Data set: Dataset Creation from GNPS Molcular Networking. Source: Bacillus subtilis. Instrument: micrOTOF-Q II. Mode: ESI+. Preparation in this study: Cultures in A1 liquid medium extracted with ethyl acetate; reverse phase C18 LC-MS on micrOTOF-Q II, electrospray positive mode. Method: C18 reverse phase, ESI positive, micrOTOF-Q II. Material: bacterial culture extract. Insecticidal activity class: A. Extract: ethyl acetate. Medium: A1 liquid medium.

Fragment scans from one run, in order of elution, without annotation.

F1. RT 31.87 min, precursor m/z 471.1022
[471.104, 100] [469.334, 11] [455.321, 3] [452.477, 2] [451.362, 3] [437.405, 2] [435.353, 2] [417.361, 2] [395.341, 2] [395.151, 2] [388.276, 2] [386.856, 2] [356.205, 2] [349.078, 2] [343.235, 2] [335.245, 3] [326.259, 2] [317.341, 2] [316.259, 2] [312.049, 2] [309.166, 2] [286.033, 13] [284.180, 2] [268.010, 3] [267.243, 2] [255.184, 2] [139.924, 2] [125.095, 2] [122.103, 2] [121.044, 2] [117.063, 3] [116.053, 9] [105.067, 2] [103.053, 2] [101.072, 2] [98.983, 2]

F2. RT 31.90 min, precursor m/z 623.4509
[623.448, 14] [615.447, 12] [614.934, 20] [591.350, 13] [507.429, 9] [503.309, 11] [502.818, 17] [494.295, 13] [441.270, 17] [397.244, 21] [363.786, 14] [358.340, 11] [357.335, 50] [353.219, 34] [333.258, 9] [327.202, 9] [319.766, 9] [314.320, 12] [313.310, 70] [309.189, 35] [300.224, 11] [287.177, 11] [283.174, 9] [265.166, 27] [133.086, 100] [117.090, 30] [89.056, 10]

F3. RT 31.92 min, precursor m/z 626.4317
[623.959, 13] [617.923, 9] [615.441, 12] [503.311, 15] [502.807, 9] [494.301, 11] [421.238, 10] [415.256, 11] [398.240, 9] [397.247, 15] [377.214, 18] [358.340, 15] [357.337, 37] [353.211, 24] [342.275, 15] [327.205, 10] [322.233, 15] [314.311, 14] [313.308, 41] [311.747, 9] [309.189, 21] [269.284, 9] [265.162, 21] [177.110, 9] [134.087, 9] [133.085, 100] [131.069, 11] [117.087, 37] [97.096, 11]

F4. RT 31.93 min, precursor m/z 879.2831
[475.103, 7] [474.103, 18] [473.101, 100] [472.107, 21] [471.107, 33] [172.117, 3] [116.053, 10]

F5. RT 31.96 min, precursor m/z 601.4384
[601.439, 9] [593.421, 7] [592.927, 12] [591.355, 11] [547.335, 10] [485.308, 7] [480.793, 10] [472.292, 6] [463.393, 8] [441.266, 11] [419.372, 8] [397.241, 20] [358.344, 8] [357.332, 38] [353.219, 22] [342.272, 8] [341.781, 9] [327.202, 10] [314.316, 7] [313.308, 42] [309.190, 24] [295.683, 8] [283.175, 13] [269.282, 10] [265.164, 13] [177.113, 9] [133.085, 100] [117.091, 25] [111.114, 11] [89.055, 9]

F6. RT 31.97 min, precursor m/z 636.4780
[634.451, 27] [633.900, 13] [619.564, 15] [616.454, 13] [563.360, 13] [524.408, 14] [523.380, 31] [483.367, 22] [482.368, 21] [465.334, 29] [447.303, 18] [429.288, 24] [425.304, 26] [408.306, 19] [407.291, 71] [373.099, 17] [369.369, 14] [367.263, 15] [349.257, 75] [311.296, 27] [291.215, 100] [283.267, 33] [273.199, 16] [270.703, 32] [262.200, 21] [175.135, 25] [133.087, 16] [117.090, 97] [115.077, 27] [97.065, 13]

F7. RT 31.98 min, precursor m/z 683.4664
[683.475, 27] [681.495, 21] [680.982, 59] [680.481, 22] [674.952, 11] [674.445, 14] [672.968, 16] [672.468, 33] [671.968, 17] [577.470, 12] [547.326, 11] [546.849, 10] [538.816, 11] [397.244, 12] [393.231, 11] [384.348, 15] [383.348, 41] [355.282, 12] [353.224, 14] [340.334, 16] [339.326, 29] [309.189, 14] [297.278, 11] [295.685, 12] [295.301, 10] [283.171, 12] [276.156, 19] [265.164, 20] [133.083, 100] [117.088, 15] [111.120, 17] [109.099, 27] [97.100, 12] [95.080, 28]

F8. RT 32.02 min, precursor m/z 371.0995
[369.400, 100] [368.857, 5] [368.404, 18] [367.862, 6] [367.675, 4] [357.297, 16] [357.071, 12] [356.059, 5] [355.327, 8] [355.080, 5] [354.293, 3] [352.330, 4] [351.328, 4] [340.196, 7] [338.270, 7] [337.231, 20] [335.256, 11] [329.095, 6] [325.377, 6] [324.857, 4] [324.314, 23] [324.010, 5] [315.265, 7] [313.331, 8] [301.295, 9] [300.266, 10] [297.903, 10] [288.207, 13] [286.005, 5] [285.018, 18] [283.187, 9] [257.181, 11] [134.080, 6] [121.119, 6] [109.100, 9] [101.060, 22]

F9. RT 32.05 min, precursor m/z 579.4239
[577.466, 7] [570.902, 6] [564.360, 6] [547.338, 11] [503.308, 8] [485.315, 6] [459.286, 6] [450.275, 11] [441.261, 14] [415.252, 8] [397.245, 15] [358.341, 9] [357.337, 29] [353.221, 22] [327.202, 15] [314.314, 11] [313.307, 47] [309.188, 28] [299.293, 6] [283.177, 11] [269.289, 12] [265.168, 12] [177.111, 7] [134.092, 8] [133.087, 100] [117.090, 21] [97.099, 7] [89.056, 10]

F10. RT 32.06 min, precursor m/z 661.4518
[661.460, 41] [659.488, 17] [658.974, 35] [658.463, 22] [652.422, 20] [650.462, 31] [649.965, 18] [525.822, 18] [525.325, 16] [524.835, 15] [516.811, 13] [397.245, 21] [393.215, 18] [384.352, 13] [383.349, 38] [355.276, 13] [353.216, 31] [340.329, 17] [339.324, 45] [328.202, 12] [309.199, 22] [295.291, 16] [283.171, 17] [265.164, 29] [133.084, 100] [117.091, 38] [115.075, 12] [111.117, 31] [109.100, 25] [97.097, 24] [95.083, 36]

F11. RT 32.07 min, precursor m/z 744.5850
[744.580, 100] [742.599, 1] [741.264, 1] [728.520, 1] [727.565, 2] [725.553, 1] [723.499, 1] [707.597, 1] [672.519, 1] [613.325, 1] [590.361, 1] [585.465, 1] [579.443, 1] [547.339, 2] [540.406, 1] [539.399, 1] [481.356, 1] [477.348, 1] [414.760, 1] [411.360, 1] [405.326, 1] [397.261, 1] [393.788, 1] [376.787, 1] [324.717, 1] [324.325, 1] [324.235, 1] [310.281, 2] [302.212, 2] [301.272, 4] [283.255, 1] [281.188, 1] [280.199, 2] [278.706, 1] [259.839, 1] [133.089, 2]

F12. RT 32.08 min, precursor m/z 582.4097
[569.314, 16] [503.315, 11] [461.273, 10] [450.264, 9] [421.239, 13] [397.236, 11] [377.217, 15] [371.230, 20] [357.337, 30] [353.214, 13] [333.190, 13] [327.204, 10] [314.315, 10] [313.311, 26] [310.197, 9] [309.194, 17] [283.175, 21] [269.279, 9] [265.166, 18] [134.085, 11] [133.085, 100] [117.091, 21] [113.053, 9] [111.112, 12] [103.046, 9]

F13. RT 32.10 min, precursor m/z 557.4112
[557.412, 9] [555.549, 83] [554.545, 100] [551.456, 8] [547.326, 29] [503.325, 9] [485.281, 9] [459.264, 9] [441.263, 17] [429.247, 8] [421.249, 9] [415.252, 14] [397.240, 10] [377.212, 10] [371.227, 23] [357.341, 24] [353.208, 29] [327.211, 15] [314.311, 9] [313.310, 42] [311.288, 19] [309.193, 27] [283.168, 20] [265.160, 15] [134.089, 11] [133.086, 47] [117.082, 16] [111.122, 8] [109.098, 13] [97.096, 12]

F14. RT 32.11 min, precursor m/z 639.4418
[639.441, 14] [636.963, 24] [635.382, 19] [628.451, 24] [505.313, 13] [503.308, 23] [494.800, 15] [465.338, 14] [407.294, 21] [397.244, 17] [389.247, 14] [384.352, 17] [383.353, 42] [371.236, 16] [353.215, 19] [349.252, 16] [339.327, 37] [327.205, 16] [309.195, 25] [292.213, 14] [291.213, 34] [265.168, 16] [262.196, 13] [254.143, 15] [175.131, 12] [133.085, 100] [117.090, 98] [115.073, 17] [111.116, 39] [109.101, 23] [97.095, 23] [95.084, 18]

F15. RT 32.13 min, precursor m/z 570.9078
[569.389, 50] [568.603, 28] [568.494, 38] [567.664, 15] [553.422, 36] [552.506, 19] [551.461, 26] [546.366, 24] [544.279, 17] [541.354, 17] [482.366, 21] [478.272, 14] [453.382, 16] [436.764, 14] [415.300, 16] [409.320, 17] [371.226, 100] [355.222, 18] [333.185, 16] [316.280, 30] [315.298, 15] [313.323, 14] [309.183, 18] [301.269, 47] [294.113, 18] [281.275, 25] [268.048, 17] [265.155, 17] [261.194, 20] [254.130, 20] [135.084, 14] [133.087, 46] [121.083, 17] [111.104, 21] [111.043, 17] [97.093, 16]

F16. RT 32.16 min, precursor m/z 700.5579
[700.555, 100] [698.582, 1] [683.522, 2] [681.483, 1] [680.623, 1] [553.461, 1] [536.420, 1] [535.417, 2] [516.325, 1] [503.316, 1] [496.403, 1] [495.384, 3] [433.342, 1] [391.230, 1] [389.331, 1] [371.157, 1] [367.240, 1] [310.275, 1] [309.206, 1] [307.253, 1] [302.281, 1] [301.271, 4] [296.201, 1] [295.686, 1] [291.221, 1] [283.258, 1] [273.186, 1] [265.143, 1] [258.241, 1] [133.088, 1] [117.095, 2] [111.039, 1] [109.093, 1] [91.047, 1]

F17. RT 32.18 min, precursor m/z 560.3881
[548.333, 16] [547.332, 20] [503.305, 16] [441.269, 14] [428.754, 12] [428.268, 15] [421.240, 16] [397.242, 21] [377.213, 18] [357.338, 30] [353.217, 36] [333.187, 17] [327.199, 11] [314.315, 12] [313.307, 61] [309.191, 24] [283.171, 17] [265.170, 26] [177.114, 12] [133.085, 100] [123.111, 11] [117.091, 19] [111.118, 20]

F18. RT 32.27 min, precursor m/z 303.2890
[287.211, 85] [267.203, 40] [158.086, 25] [113.058, 100] [107.075, 77] [105.067, 45]

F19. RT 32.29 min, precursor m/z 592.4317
[564.349, 14] [547.331, 28] [533.428, 14] [529.332, 13] [503.300, 16] [459.286, 24] [445.381, 14] [397.248, 36] [383.350, 36] [371.234, 21] [353.221, 53] [349.176, 16] [340.333, 17] [339.324, 51] [327.204, 15] [309.189, 54] [295.299, 22] [283.175, 28] [277.286, 22] [265.167, 14] [133.086, 100] [131.071, 13] [117.090, 30] [113.059, 15] [111.117, 44] [109.097, 39] [97.097, 31] [95.083, 58] [89.057, 18]

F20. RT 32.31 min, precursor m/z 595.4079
[592.356, 22] [547.326, 22] [485.288, 14] [459.290, 17] [441.270, 15] [437.222, 24] [409.265, 17] [393.207, 18] [383.357, 31] [354.219, 23] [353.213, 36] [349.181, 20] [340.334, 14] [339.324, 44] [327.197, 35] [309.199, 31] [295.289, 16] [287.172, 14] [283.171, 17] [277.284, 14] [265.164, 28] [177.108, 21] [133.086, 100] [117.090, 26] [111.115, 35] [109.096, 33] [97.095, 32] [95.082, 32]

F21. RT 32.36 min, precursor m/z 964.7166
[964.714, 100] [953.529, 2] [950.665, 3] [949.678, 8] [948.695, 17] [947.686, 7] [926.358, 3] [894.648, 2] [846.535, 3] [830.932, 3] [720.340, 3] [697.422, 2] [605.258, 2] [540.145, 2] [465.426, 3] [425.302, 2] [406.222, 2] [357.335, 7] [337.219, 4] [314.393, 2] [313.296, 4] [310.190, 3] [307.265, 5] [299.110, 2] [298.719, 2] [295.225, 2] [259.128, 2] [134.087, 6] [133.082, 22] [129.093, 2] [126.048, 2] [117.088, 8] [113.065, 2] [112.119, 2] [97.109, 2] [89.055, 4]

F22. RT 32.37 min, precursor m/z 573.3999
[570.313, 25] [569.300, 24] [525.290, 23] [482.258, 25] [481.254, 32] [459.283, 36] [437.252, 21] [425.321, 63] [415.249, 31] [397.244, 24] [393.212, 32] [383.355, 26] [371.238, 21] [353.214, 29] [340.328, 21] [339.321, 42] [327.194, 40] [309.187, 28] [302.224, 25] [295.321, 31] [287.171, 22] [283.180, 41] [265.169, 23] [133.087, 100] [123.118, 23] [111.114, 28] [109.100, 51] [97.097, 46] [96.083, 23] [95.082, 47]

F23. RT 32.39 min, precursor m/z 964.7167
[964.714, 100] [962.299, 1] [961.363, 1] [960.956, 2] [960.277, 2] [949.705, 6] [948.692, 18] [947.677, 6] [923.795, 2] [865.708, 1] [769.472, 1] [724.428, 2] [661.199, 2] [651.480, 1] [606.612, 2] [602.391, 1] [577.125, 2] [547.553, 1] [544.404, 2] [492.856, 1] [485.279, 2] [457.297, 1] [426.286, 1] [421.887, 1] [398.266, 1] [357.318, 1] [323.205, 1] [307.200, 2] [177.109, 1] [134.088, 4] [133.088, 19] [125.128, 1] [117.091, 4] [109.127, 1] [107.074, 1] [99.032, 1]

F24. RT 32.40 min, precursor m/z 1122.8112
[1122.802, 100] [1118.233, 2] [1109.902, 2] [1106.772, 1] [1061.022, 2] [1031.656, 2] [988.476, 2] [985.687, 2] [969.697, 2] [966.784, 2] [965.007, 1] [733.187, 2] [698.484, 2] [598.172, 2] [593.520, 3] [457.310, 3] [450.276, 3] [427.362, 2] [365.312, 2] [339.315, 5] [338.293, 2] [321.076, 3] [307.253, 2] [295.293, 1] [285.124, 2] [277.279, 2] [265.245, 2] [223.837, 2] [153.123, 2] [133.082, 12] [117.086, 3] [115.070, 2] [111.126, 4] [109.097, 4] [97.095, 5] [55.944, 1]

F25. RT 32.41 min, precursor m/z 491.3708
[489.314, 32] [477.395, 41] [476.285, 31] [459.270, 51] [453.350, 33] [439.358, 25] [415.252, 24] [409.345, 21] [408.307, 21] [397.228, 22] [391.342, 24] [375.189, 21] [371.210, 22] [362.312, 23] [357.329, 56] [353.218, 27] [313.290, 62] [310.190, 22] [305.165, 23] [298.185, 23] [283.176, 46] [269.282, 25] [269.180, 21] [147.058, 32] [133.076, 53] [130.156, 32] [109.102, 31] [108.040, 21] [107.063, 23] [103.044, 100]

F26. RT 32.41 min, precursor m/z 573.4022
[571.420, 37] [569.320, 35] [557.539, 31] [555.411, 28] [551.303, 30] [533.303, 32] [504.319, 29] [476.346, 29] [473.259, 33] [471.393, 41] [462.404, 32] [428.766, 32] [426.335, 42] [425.329, 82] [415.243, 34] [397.245, 34] [393.205, 63] [383.373, 28] [372.239, 48] [371.213, 57] [340.332, 60] [335.257, 35] [309.191, 36] [305.162, 41] [267.223, 30] [265.156, 50] [133.083, 100] [131.067, 29] [111.116, 36] [109.095, 29] [89.050, 28]

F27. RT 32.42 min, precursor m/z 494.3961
[492.426, 30] [479.318, 26] [478.335, 30] [477.359, 31] [455.128, 22] [441.338, 21] [437.208, 25] [401.205, 23] [398.337, 22] [391.335, 33] [388.211, 22] [383.278, 26] [377.215, 21] [371.331, 25] [351.280, 29] [347.178, 30] [340.243, 23] [333.185, 31] [313.307, 46] [283.256, 32] [283.170, 100] [282.274, 25] [267.140, 23] [134.113, 22] [130.038, 22] [112.133, 28] [111.122, 23] [107.083, 22] [103.043, 53] [47.982, 23]

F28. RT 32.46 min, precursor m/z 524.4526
[522.591, 100] [508.433, 6] [507.425, 10] [459.260, 3] [391.333, 3] [329.303, 9] [327.199, 13] [309.184, 2] [286.280, 4] [285.279, 19] [283.184, 3] [271.322, 3] [270.321, 4] [133.087, 4] [131.113, 2] [111.128, 2]

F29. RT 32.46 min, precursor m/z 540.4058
[538.619, 39] [538.397, 6] [537.808, 6] [537.620, 100] [536.593, 4] [521.385, 3] [507.310, 3] [505.389, 6] [482.404, 3] [478.121, 4] [476.465, 3] [460.144, 3] [459.362, 3] [424.298, 3] [417.313, 3] [389.284, 6] [379.410, 3] [366.290, 3] [353.221, 3] [329.198, 5] [328.215, 4] [314.294, 3] [312.282, 3] [298.352, 4] [297.145, 6] [284.339, 7] [283.256, 8] [277.228, 3] [268.034, 3] [251.178, 3] [242.018, 3] [132.069, 3] [117.117, 3] [115.094, 3] [111.132, 3] [103.039, 7]

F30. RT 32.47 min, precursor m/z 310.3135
[307.761, 45] [293.066, 15] [269.103, 62] [268.255, 28] [243.304, 26] [156.085, 51] [154.882, 17] [119.073, 58] [111.919, 20] [105.921, 17] [102.084, 46] [101.058, 100] [100.053, 63] [65.074, 12]

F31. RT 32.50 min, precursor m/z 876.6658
[876.655, 4] [864.682, 3] [861.650, 14] [860.633, 12] [693.457, 3] [637.370, 3] [635.794, 4] [632.365, 3] [609.392, 3] [608.449, 3] [563.639, 3] [473.108, 34] [472.106, 19] [471.103, 100] [470.100, 3] [441.294, 3] [419.286, 4] [417.314, 3] [401.374, 3] [335.769, 3] [317.693, 4] [313.312, 6] [308.075, 3] [307.260, 21] [299.741, 3] [297.300, 3] [286.030, 2] [284.745, 3] [279.224, 3] [268.038, 2] [172.149, 8] [128.142, 3] [117.085, 5] [116.049, 5] [101.090, 3] [89.055, 3]

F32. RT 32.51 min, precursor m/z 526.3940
[524.597, 61] [524.461, 14] [523.601, 100] [521.328, 15] [507.450, 15] [504.309, 11] [503.313, 28] [459.284, 31] [449.376, 17] [415.255, 17] [397.240, 25] [393.214, 11] [391.341, 12] [384.217, 13] [383.350, 22] [371.220, 41] [353.220, 27] [339.318, 27] [330.306, 12] [329.306, 24] [328.216, 11] [327.193, 56] [309.187, 20] [287.291, 13] [285.280, 78] [283.225, 14] [277.286, 21] [265.164, 17] [133.086, 60] [131.092, 12] [125.128, 25] [117.090, 19] [111.109, 30] [97.099, 42] [95.079, 21] [89.054, 24]

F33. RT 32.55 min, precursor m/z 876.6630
[862.636, 11] [861.629, 67] [860.645, 100] [816.589, 7] [773.780, 7] [766.387, 7] [717.964, 9] [685.451, 7] [666.519, 9] [639.158, 8] [637.371, 8] [636.370, 9] [635.393, 15] [632.942, 7] [573.341, 7] [534.491, 10] [508.423, 7] [486.287, 11] [473.094, 22] [472.114, 31] [471.105, 95] [446.388, 8] [441.269, 8] [415.243, 8] [387.007, 7] [369.263, 9] [358.329, 24] [357.319, 14] [314.311, 9] [313.738, 9] [313.309, 14] [309.209, 7] [284.178, 8] [133.085, 27] [117.083, 12] [111.117, 7]

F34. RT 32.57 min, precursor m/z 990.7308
[990.729, 100] [976.730, 1] [975.696, 2] [974.962, 1] [974.692, 11] [973.702, 6] [929.645, 2] [866.148, 1] [864.390, 1] [793.655, 2] [753.486, 2] [738.039, 1] [649.474, 1] [562.440, 1] [554.787, 1] [530.343, 1] [514.394, 1] [464.244, 1] [383.346, 2] [340.328, 1] [322.217, 1] [222.145, 1] [151.147, 2] [133.083, 15] [131.066, 3] [123.115, 1] [117.094, 4] [113.030, 1] [111.120, 6] [110.097, 1] [109.096, 4] [105.074, 1] [103.063, 1] [96.084, 1] [95.080, 4] [89.064, 2]

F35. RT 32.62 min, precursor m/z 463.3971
[461.284, 46] [453.493, 22] [449.401, 35] [449.136, 42] [443.956, 19] [443.352, 30] [433.161, 29] [430.349, 46] [428.362, 32] [427.294, 74] [425.523, 33] [425.197, 25] [419.285, 23] [415.427, 39] [415.246, 39] [411.351, 100] [406.069, 33] [385.365, 26] [374.028, 33] [351.309, 48] [350.263, 19] [349.163, 59] [343.261, 45] [337.291, 72] [317.298, 51] [305.145, 51] [299.240, 46] [297.269, 29] [293.822, 16] [285.271, 28] [280.773, 29] [277.250, 48] [266.179, 43] [131.082, 62] [127.145, 77] [111.116, 19]

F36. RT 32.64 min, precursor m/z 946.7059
[943.414, 11] [931.970, 13] [931.663, 58] [930.958, 15] [930.673, 100] [916.715, 12] [886.608, 11] [885.560, 13] [865.687, 17] [822.866, 12] [798.580, 13] [787.235, 15] [773.082, 18] [679.508, 14] [631.496, 11] [606.346, 14] [516.386, 15] [512.381, 13] [418.213, 14] [398.236, 13] [364.792, 17] [331.128, 11] [321.255, 15] [308.153, 13] [291.701, 17] [291.204, 19] [133.081, 36] [123.111, 12] [117.118, 12] [116.039, 11] [112.117, 12] [111.114, 11] [109.107, 14] [102.901, 12] [99.073, 14] [97.093, 20]

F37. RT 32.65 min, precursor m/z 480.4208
[465.385, 26] [464.402, 18] [463.312, 18] [451.343, 20] [445.439, 21] [443.430, 16] [439.125, 40] [433.359, 18] [428.358, 31] [427.352, 84] [416.388, 17] [415.357, 18] [409.352, 43] [390.221, 27] [387.340, 31] [381.352, 17] [347.316, 19] [337.255, 19] [330.312, 42] [329.302, 100] [312.198, 18] [311.301, 31] [302.225, 20] [299.281, 16] [297.239, 19] [287.223, 16] [285.280, 53] [283.179, 65] [273.192, 18] [272.256, 18] [271.254, 54] [146.094, 18] [131.070, 17] [107.051, 20] [103.072, 30] [89.055, 40]

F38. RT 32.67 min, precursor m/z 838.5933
[823.657, 38] [748.475, 33] [737.483, 55] [674.489, 34] [621.391, 35] [599.575, 52] [589.399, 49] [556.408, 48] [505.315, 33] [479.309, 40] [465.344, 92] [453.212, 30] [447.297, 34] [427.272, 35] [425.187, 54] [424.356, 45] [423.810, 57] [416.316, 63] [383.254, 45] [361.386, 40] [351.251, 42] [349.262, 44] [345.109, 30] [329.228, 36] [328.833, 66] [323.294, 34] [307.257, 36] [300.182, 39] [297.245, 69] [291.221, 38] [274.188, 46] [133.089, 43] [121.105, 47] [117.087, 43] [115.072, 100] [97.061, 46]

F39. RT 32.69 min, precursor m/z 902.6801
[899.710, 19] [899.507, 22] [898.821, 19] [888.646, 27] [887.655, 100] [886.656, 64] [882.555, 22] [869.362, 22] [855.597, 24] [815.453, 29] [729.693, 24] [621.498, 27] [558.392, 33] [486.393, 22] [471.539, 29] [471.236, 27] [457.280, 29] [455.288, 23] [423.912, 25] [406.323, 26] [398.263, 20] [390.231, 21] [382.299, 20] [357.301, 22] [353.214, 21] [349.279, 22] [340.330, 29] [321.254, 35] [310.186, 31] [301.298, 27] [298.113, 24] [289.232, 22] [264.143, 24] [137.134, 30] [133.087, 31] [111.114, 30]

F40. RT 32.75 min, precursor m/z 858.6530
[858.641, 75] [856.438, 7] [844.662, 10] [843.626, 37] [842.892, 9] [842.625, 100] [841.644, 15] [813.479, 8] [695.686, 8] [661.406, 11] [647.613, 7] [591.356, 14] [548.482, 8] [539.884, 7] [452.865, 8] [451.325, 7] [402.389, 7] [399.244, 7] [373.327, 7] [358.270, 9] [339.324, 20] [323.189, 8] [311.218, 8] [306.233, 7] [298.726, 11] [295.196, 8] [292.994, 8] [288.264, 9] [133.080, 7] [130.161, 10] [118.089, 7] [117.086, 11] [115.083, 7] [111.110, 7] [110.106, 16] [89.061, 7]
